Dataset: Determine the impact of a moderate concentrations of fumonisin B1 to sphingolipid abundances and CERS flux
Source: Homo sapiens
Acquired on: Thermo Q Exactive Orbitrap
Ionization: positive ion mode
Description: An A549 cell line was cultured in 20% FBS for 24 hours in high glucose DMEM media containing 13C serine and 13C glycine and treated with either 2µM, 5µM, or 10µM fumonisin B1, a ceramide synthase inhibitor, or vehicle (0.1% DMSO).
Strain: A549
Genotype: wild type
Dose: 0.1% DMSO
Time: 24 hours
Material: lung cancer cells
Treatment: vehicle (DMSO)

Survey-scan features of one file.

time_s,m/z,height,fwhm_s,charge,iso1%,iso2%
693,1550.116,4.6e5,2,-,-,-
693,880.589,4.2e5,7,-,-,-
693,1552.133,1.7e6,6,-,-,-
693,704.559,1.6e6,9,1,52,-
693,619.566,6.5e5,9,-,-,-
693,1484.074,4.8e5,4,-,-,-
694,859.331,1.4e6,14,-,-,-
694,786.503,8.6e5,6,1,54,-
694,1575.131,6.1e5,5,-,-,-
694,663.417,1.8e6,4,1,47,-
694,1562.114,6.7e5,7,1,131,-
695,820.524,1.8e6,4,1,52,-
695,1546.082,1.3e6,3,1,123,-
695,586.438,1.2e6,6,1,49,-
695,712.523,7.7e5,6,-,-,-
695,1341.591,7.1e5,3,-,-,-
695,1442.057,6.4e5,4,-,-,-
695,1545.149,5.3e5,3,-,-,-
695,577.509,4.7e5,5,-,-,-
695,466.534,1.4e6,4,1,35,-
695,1472.068,1.0e6,7,1,76,-
695,392.191,9.5e5,5,-,-,-
695,1473.110,7.7e5,4,-,-,-
695,775.313,6.9e5,5,-,-,-
695,770.062,6.3e5,4,-,-,-
695,1486.025,5.4e5,3,-,-,-
695,1172.843,4.6e5,4,-,-,-
695,620.569,3.3e5,8,-,-,-
696,1319.609,1.5e6,4,1,53,-
696,1448.108,1.1e6,5,1,75,-
696,1438.028,1.0e6,5,1,75,53
696,1444.017,8.2e5,4,1,82,-
696,1172.340,7.3e5,3,-,-,-
696,578.522,3.9e5,12,-,-,-
696,1534.091,3.4e5,4,-,-,-
697,1462.028,1.6e6,5,1,95,72
697,683.293,1.1e6,4,-,-,-
697,1454.059,1.0e6,5,1,88,-
697,1555.096,5.0e5,3,-,-,-
697,735.656,3.8e5,4,-,-,-
697,744.494,2.0e6,4,1,44,-
697,1614.148,1.4e6,5,1,114,-
697,797.528,1.4e6,7,-,-,-
697,752.560,1.3e6,6,1,67,-
697,1480.035,1.1e6,2,1,56,70
697,509.504,4.6e5,4,-,-,-
697,816.622,3.7e5,7,-,-,-
698,738.504,1.3e6,8,1,51,-
698,883.604,1.1e6,7,-,-,-
698,805.323,8.3e5,4,-,-,-
698,1456.037,7.1e5,4,1,127,-
698,810.278,6.2e5,3,-,-,-
698,1450.120,1.3e6,5,1,74,-
698,898.777,6.7e5,21,-,-,-
698,1474.122,5.3e5,8,1,126,-
699,1548.096,1.7e6,9,1,103,-
699,714.541,1.4e6,6,1,54,-
699,1572.101,6.6e5,10,1,146,-
699,788.556,6.1e5,5,-,-,-
699,1471.938,5.9e5,6,1,82,-
699,860.334,4.2e5,2,-,-,-
699,1485.949,4.1e5,3,-,-,-
699,1072.307,1.0e6,5,1,75,63
699,1468.075,9.3e5,7,1,92,-
699,1488.094,8.9e5,7,-,-,-
699,917.612,7.1e5,6,-,-,-
699,1454.910,5.8e5,3,-,-,-
699,629.551,4.7e5,8,-,-,-
700,934.638,2.0e6,5,1,58,-
700,1509.163,1.8e6,4,1,76,44
700,821.589,1.7e6,14,1,31,-
700,1533.160,9.1e5,6,1,69,-
700,1530.090,9.1e5,4,1,81,-
700,731.578,6.4e5,5,-,-,-
700,1462.083,6.0e5,8,1,112,-
700,649.502,3.8e5,4,-,-,-
700,649.519,2.0e6,5,1,43,-
700,1640.163,1.2e6,4,1,102,52
700,1598.112,8.0e5,4,-,-,-
700,1537.095,7.1e5,7,-,-,-
700,812.520,5.9e5,5,-,-,-
700,1483.145,4.4e5,8,-,-,-
700,870.603,3.8e5,6,-,-,-
700,1519.096,2.6e5,3,-,-,-
701,1497.163,2.0e6,4,1,95,49
701,754.574,1.4e6,6,1,54,-
701,1578.143,1.2e6,7,1,115,-
701,1438.122,8.5e5,3,1,61,-
701,718.564,6.6e5,2,-,-,-
701,918.616,5.3e5,5,-,-,-
701,1556.106,5.2e5,6,1,101,-
701,1502.195,4.2e5,4,-,-,-
701,1506.049,3.7e5,5,1,104,-
701,1456.917,3.4e5,3,-,-,-
701,1507.093,8.9e5,4,-,-,-
701,1494.090,7.8e5,5,-,-,-
701,842.591,6.3e5,6,-,-,-
701,932.613,5.6e5,4,-,-,-
701,1469.123,4.6e5,3,-,-,-
701,931.611,4.5e5,5,-,-,-
701,728.523,3.5e5,4,-,-,-
701,1489.047,3.3e5,5,-,-,-
702,845.601,1.9e6,7,-,-,-
702,846.541,1.1e6,6,1,68,-
702,1599.118,7.7e5,6,1,123,-
702,1455.116,5.4e5,4,1,106,-
702,1484.148,4.4e5,6,-,-,-
702,923.790,4.2e5,6,-,-,-
702,1535.177,1.3e6,5,1,86,47
702,1462.122,5.8e5,5,1,63,-
702,1472.065,4.2e5,3,-,-,-
702,1464.042,3.0e5,4,-,-,-
703,1526.108,2.0e6,6,1,57,-
703,563.503,1.1e6,6,-,-,-
703,930.607,6.1e5,4,-,-,-
703,779.578,5.4e5,6,-,-,-
703,1558.116,5.1e5,3,-,-,-
703,824.761,5.0e5,10,-,-,-
703,698.512,1.7e6,6,1,52,-
703,1508.066,1.1e6,5,1,79,93
703,721.612,8.7e5,6,1,67,-
703,1514.058,8.7e5,4,-,-,-
703,719.605,8.5e5,3,-,-,-
703,1556.062,7.6e5,4,1,63,63
703,1604.163,5.7e5,6,-,-,-
703,1495.093,5.4e5,6,-,-,-
703,908.616,5.4e5,8,-,-,-
703,1562.114,4.3e5,3,-,-,-
704,607.391,1.7e6,5,1,58,-
704,602.523,1.5e6,7,-,-,-
704,846.602,1.4e6,14,-,-,-
704,677.521,4.4e5,4,-,-,-
704,1517.071,4.1e5,5,-,-,-
704,952.833,3.9e5,7,-,-,-
704,778.574,1.0e6,9,-,-,-
704,839.632,4.9e5,4,-,-,-
704,814.573,4.5e5,6,-,-,-
704,564.507,4.2e5,7,-,-,-
705,1464.137,8.4e5,4,1,64,-
705,788.597,7.7e5,8,-,-,-
705,492.426,6.1e5,12,-,-,-
705,1440.044,5.8e5,4,1,74,-
705,696.494,5.7e5,6,-,-,-
705,503.431,3.6e5,10,-,-,-
705,860.335,3.5e5,3,-,-,-
705,909.620,3.3e5,4,-,-,-
705,738.541,1.6e6,4,1,44,-
705,710.305,5.4e5,3,-,-,-
706,780.590,1.9e6,5,1,45,-
706,668.619,1.5e6,5,1,39,-
706,1580.164,1.5e6,5,1,94,-
706,1619.183,1.4e6,5,1,57,-
706,753.588,1.3e6,4,1,58,21
706,533.493,8.6e5,4,1,49,-
706,663.453,7.3e5,4,-,-,-
706,1506.903,6.7e5,5,1,97,86
706,1601.130,6.2e5,8,1,82,-
706,819.568,4.7e5,3,-,-,-
706,904.824,2.5e5,3,-,-,-
706,837.609,1.9e6,10,1,19,-
706,1557.167,1.7e6,4,-,-,-
706,745.547,1.3e6,8,-,-,-
706,1281.842,1.2e6,4,1,76,61
706,768.590,1.2e6,4,-,-,-
706,940.683,9.3e5,6,1,66,-
706,822.541,7.4e5,8,1,72,-
706,1491.157,5.3e5,7,-,-,-
706,1643.182,4.8e5,6,-,-,-
706,1489.143,3.9e5,2,-,-,-
706,1434.128,3.7e5,3,-,-,-
707,723.661,1.3e6,4,1,48,-
707,854.246,4.9e5,3,-,-,-
707,489.415,4.8e5,9,-,-,-
708,773.530,8.5e5,6,-,-,-
708,847.605,6.4e5,9,-,-,-
708,1606.177,6.3e5,9,-,-,-
708,812.557,3.8e5,5,-,-,-
708,761.305,3.8e5,4,-,-,-
708,865.804,2.9e5,4,-,-,-
708,538.519,1.8e6,5,1,43,-
708,589.519,1.4e6,5,-,-,-
708,1450.122,1.4e6,4,1,84,-
708,1490.153,7.8e5,6,-,-,-
708,1437.145,3.1e5,4,-,-,-
709,1480.131,1.9e6,5,1,99,48
709,1477.102,1.4e6,4,-,-,-
709,633.581,1.1e6,8,1,46,-
709,818.590,1.1e6,7,-,-,-
709,540.526,1.0e6,5,1,50,-
709,1408.074,8.5e5,4,1,73,-
709,1524.139,8.4e5,7,1,121,-
709,1486.163,4.6e5,4,-,-,-
709,697.476,3.8e5,3,-,-,-
709,1466.111,1.3e6,5,1,92,-
709,590.522,9.6e5,4,-,-,-
709,894.257,9.4e5,7,1,49,-
709,778.538,8.6e5,13,-,-,-
709,1556.106,7.5e5,3,1,77,-
709,517.446,4.3e5,3,-,-,-
710,1464.102,7.8e5,4,1,91,-
710,651.534,6.7e5,8,-,-,-
710,913.281,5.7e5,4,-,-,-
710,569.299,5.7e5,16,-,-,-
710,1436.141,4.4e5,6,-,-,-
710,776.598,3.3e5,4,-,-,-
710,502.498,2.5e5,3,-,-,-
710,884.617,1.3e6,8,1,67,-
710,1496.049,1.1e6,4,1,97,60
710,1521.111,8.7e5,4,1,58,-
710,790.524,8.0e5,8,-,-,-
710,1514.057,7.7e5,5,1,131,-
710,409.383,6.3e5,3,-,-,-
710,818.567,6.0e5,3,-,-,-
710,385.273,5.4e5,4,-,-,-
710,828.590,5.3e5,3,-,-,-
710,1582.120,5.0e5,2,-,-,-
710,1505.074,4.4e5,3,-,-,-
711,1532.106,1.6e6,6,-,-,-
711,1485.155,5.2e5,4,-,-,-
711,551.504,1.6e6,3,1,31,-
711,858.279,1.5e6,6,-,-,-
711,911.283,8.0e5,8,-,-,-
711,1472.938,7.1e5,3,-,-,-
711,1607.182,6.8e5,7,-,-,-
711,1510.158,5.0e5,5,-,-,-
712,1492.066,1.9e6,4,1,53,36
712,863.307,1.5e6,3,-,-,-
712,874.273,1.3e6,6,-,-,-
712,1558.121,1.2e6,5,1,136,90
712,1480.071,1.2e6,5,1,68,-
712,613.519,1.1e6,5,-,-,-
712,1490.106,1.1e6,6,1,89,-
712,891.300,1.1e6,4,-,-,-
712,1490.909,7.7e5,3,1,111,-
712,1476.139,7.6e5,5,-,-,-
712,1550.154,7.0e5,4,-,-,-
712,1490.055,1.4e6,4,1,91,-
712,1442.097,8.7e5,4,1,116,-
712,1576.169,7.8e5,2,1,89,-
712,1478.059,7.5e5,3,1,78,-
713,364.261,2.0e6,4,1,23,-
713,794.595,1.9e6,7,-,-,-
713,1496.105,1.5e6,4,1,81,43
713,484.282,1.2e6,4,-,-,-
713,1456.073,5.7e5,5,-,-,-
713,2193.450,5.4e5,2,-,-,-
713,361.273,1.3e6,5,-,-,-
713,2208.628,1.3e6,3,-,-,-
713,847.617,1.0e6,7,1,58,-
713,577.126,5.3e5,2,-,-,-
714,1265.845,1.4e6,4,1,70,65
714,572.582,1.9e6,6,-,-,-
714,1506.088,1.4e6,6,1,107,-
714,1493.117,1.2e6,3,-,-,-
714,758.627,6.8e5,5,-,-,-
715,1882.426,1.8e6,4,2,127,-
715,552.562,1.5e6,5,-,-,-
715,1331.158,1.4e6,3,1,84,-
715,1864.897,1.4e6,3,-,-,-
715,1846.369,8.8e5,4,-,-,-
715,559.508,7.0e5,5,-,-,-
715,747.601,6.0e5,5,-,-,-
715,614.179,4.5e5,4,-,-,-
715,760.866,1.3e6,5,-,-,-
715,723.493,9.1e5,9,-,-,-
716,1531.654,1.4e6,4,2,243,-
716,2245.692,1.3e6,4,-,-,-
716,2281.743,1.2e6,3,-,-,-
716,535.558,1.2e6,5,-,-,-
716,844.606,7.2e5,4,-,-,-
716,585.524,1.6e6,5,-,-,-
716,1489.126,1.2e6,6,-,-,-
716,1583.182,1.2e6,5,-,-,-
717,800.607,1.4e6,11,-,-,-
717,818.638,7.1e5,8,-,-,-
717,731.577,1.5e6,6,-,-,-
717,1436.068,1.5e6,4,1,114,-
717,1578.180,1.3e6,4,-,-,-
717,1895.932,1.0e6,4,-,-,-
718,1542.864,9.2e5,4,-,-,-
719,691.598,9.4e5,4,-,-,-
719,703.575,7.5e5,10,-,-,-
719,1500.080,2.0e6,3,1,109,-
719,1474.065,1.5e6,3,1,112,-
719,818.569,1.1e6,8,-,-,-
719,731.606,9.2e5,8,-,-,-
719,712.528,9.1e5,4,-,-,-
719,542.542,7.7e5,3,-,-,-
720,688.528,2.0e6,4,1,54,-
720,733.622,1.6e6,5,1,62,-
720,848.617,1.4e6,8,-,-,-
720,1561.144,8.4e5,3,-,-,-
721,1555.594,1.7e6,3,1,37,-
721,910.632,1.4e6,6,-,-,-
721,1564.654,1.3e6,4,1,68,-
721,812.274,1.2e6,5,-,-,-
721,706.538,1.0e6,6,-,-,-
721,783.637,1.0e6,6,-,-,-
721,1499.124,6.3e5,3,1,95,-
721,605.551,5.8e5,4,-,-,-
721,849.620,8.8e5,5,-,-,-
721,314.305,7.8e5,4,-,-,-
721,1527.115,7.8e5,12,-,-,-
721,745.622,5.4e5,3,-,-,-
721,1518.089,5.2e5,3,-,-,-
722,611.540,5.4e5,4,-,-,-
722,1462.087,1.6e6,5,1,84,89
722,856.582,1.4e6,6,-,-,-
722,772.612,1.2e6,4,-,-,-
722,734.597,9.3e5,7,-,-,-
722,754.567,8.7e5,3,-,-,-
722,751.598,8.7e5,7,-,-,-
722,798.092,6.9e5,3,-,-,-
722,1177.883,6.6e5,3,-,-,-
722,844.653,4.7e5,7,-,-,-
723,1552.129,1.4e6,4,1,130,-
723,1524.134,9.9e5,5,-,-,-
723,620.566,1.3e6,5,1,63,-
723,825.560,1.2e6,7,-,-,-
723,547.399,6.7e5,5,-,-,-
723,633.618,4.3e5,8,-,-,-
723,872.617,3.9e5,6,-,-,-
724,762.544,1.9e6,6,1,50,-
724,756.590,1.1e6,9,1,50,-
724,1562.148,8.0e5,14,1,100,-
724,1482.088,5.9e5,4,1,112,-
724,1567.150,5.4e5,6,-,-,-
724,790.572,4.9e5,7,-,-,-
724,623.386,8.5e5,4,-,-,-
724,1525.141,8.4e5,5,-,-,-
724,814.536,4.4e5,4,-,-,-
724,1465.044,4.3e5,4,-,-,-
725,563.576,8.6e5,4,-,-,-
725,848.557,6.5e5,8,-,-,-
725,587.551,6.2e5,6,-,-,-
725,1536.622,4.0e5,5,-,-,-
725,1562.102,1.7e6,5,1,67,48
725,1646.207,1.0e6,5,1,101,-
725,1577.132,5.9e5,5,-,-,-
725,1544.103,5.5e5,2,-,-,-
725,1917.906,5.3e5,3,-,-,-
726,1584.194,1.5e6,11,1,84,-
726,720.580,1.5e6,3,-,-,-
726,1645.200,5.0e5,3,-,-,-
726,588.554,4.0e5,3,-,-,-
726,1560.093,8.9e5,5,-,-,-
726,1604.158,8.4e5,9,-,-,-
726,679.448,7.0e5,4,-,-,-
726,2284.664,6.9e5,3,-,-,-
726,1492.073,5.2e5,5,1,99,-
727,1504.173,1.7e6,4,1,106,-
727,1518.087,1.6e6,6,1,112,-
727,712.608,1.3e6,4,1,49,-
727,1576.128,6.8e5,4,-,-,-
727,2305.653,5.6e5,3,1,103,-
727,1559.086,5.1e5,4,-,-,-
727,707.541,4.8e5,5,-,-,-
727,1534.082,4.5e5,5,-,-,-
727,321.173,3.0e5,4,-,-,-
727,1479.159,7.9e5,5,-,-,-
727,1506.092,6.8e5,5,1,147,-
727,932.258,6.2e5,4,-,-,-
727,2308.663,6.1e5,4,-,-,-
727,1503.112,6.0e5,6,-,-,-
727,807.609,5.6e5,10,-,-,-
727,1548.133,5.0e5,6,-,-,-
728,1561.095,1.0e6,5,-,-,-
728,887.636,7.1e5,13,-,-,-
728,597.524,5.8e5,5,-,-,-
728,1485.106,4.9e5,12,-,-,-
728,704.578,4.4e5,4,-,-,-
728,716.559,4.9e5,7,-,-,-
728,647.422,3.8e5,3,-,-,-
728,1545.109,3.4e5,3,1,144,-
728,864.801,3.1e5,4,-,-,-
729,819.573,5.1e5,3,-,-,-
729,816.588,4.9e5,6,-,-,-
729,807.573,3.9e5,7,-,-,-
730,886.632,1.4e6,8,-,-,-
730,714.543,1.2e6,9,1,47,-
730,808.516,3.7e5,4,-,-,-
730,1506.182,2.0e6,8,1,66,-
730,1480.166,1.1e6,5,-,-,-
730,1605.163,8.7e5,7,1,105,88
730,559.517,7.1e5,4,-,-,-
730,1648.221,5.5e5,9,1,96,-
730,1492.165,4.8e5,4,-,-,-
730,1625.221,4.5e5,4,-,-,-
730,1440.173,3.9e5,3,-,-,-
730,766.678,3.8e5,4,-,-,-
730,740.523,3.4e5,6,-,-,-
731,783.609,1.5e6,6,1,23,-
731,1562.200,1.0e6,10,-,-,-
731,1495.187,9.3e5,5,-,-,-
731,1499.215,8.8e5,5,1,66,-
731,1507.141,8.0e5,5,-,-,-
731,1502.108,6.6e5,10,-,-,-
731,799.545,4.9e5,5,-,-,-
731,1541.217,4.5e5,6,-,-,-
731,1565.225,1.6e6,5,1,114,53
